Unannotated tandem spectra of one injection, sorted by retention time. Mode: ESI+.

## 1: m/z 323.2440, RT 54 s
Product m/z  int
64.036  36
86.096  59
90.977  37
95.862  37
128.107  96
140.851  40
151.819  38
153.035  34
196.145  105
231.059  43
244.722  41
255.733  44
323.244  1000

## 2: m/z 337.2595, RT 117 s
Product m/z  int
59.070  51
66.980  44
67.054  49
86.097  126
175.874  48
183.027  48
210.160  88
219.807  51
248.765  52
337.259  1000

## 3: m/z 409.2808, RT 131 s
Product m/z  int
70.079  39
86.096  103
90.977  123
119.908  43
122.072  55
193.880  47
409.280  1000

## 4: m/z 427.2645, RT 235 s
Product m/z  int
58.066  178
75.941  65
91.888  101
125.053  55
144.039  56
148.050  61
256.277  60
264.294  63
340.064  70
427.265  1000

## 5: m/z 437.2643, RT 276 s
Product m/z  int
67.079  51
89.060  90
90.977  135
96.922  61
99.080  58
109.101  83
123.081  54
152.857  50
153.052  54
234.772  57
269.100  64
423.913  59
437.264  1000

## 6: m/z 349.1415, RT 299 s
Product m/z  int
55.000  46
55.001  49
55.071  50
64.052  46
66.988  54
89.060  105
90.977  70
92.029  62
123.081  76
161.132  73
184.053  65
261.863  67
280.121  66
349.141  1000

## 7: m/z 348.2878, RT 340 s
Product m/z  int
57.070  95
60.901  47
64.978  45
81.070  54
89.060  75
90.976  119
97.065  74
110.963  53
133.086  55
146.919  48
170.104  47
201.903  55
242.205  48
270.257  51
348.287  1000

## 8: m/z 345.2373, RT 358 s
Product m/z  int
60.045  16
64.978  9
72.905  8
80.948  13
83.086  15
90.977  28
95.086  8
97.101  9
109.101  9
119.086  22
196.904  10
318.186  10
345.237  1000

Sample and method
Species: Homo sapiens
Mass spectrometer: Q Exactive
Preparation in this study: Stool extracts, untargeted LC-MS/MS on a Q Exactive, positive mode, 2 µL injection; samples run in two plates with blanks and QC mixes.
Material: stool
Method: positive mode, Q Exactive
Clinical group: schizophrenia
Project: Schizophrenia and aging study
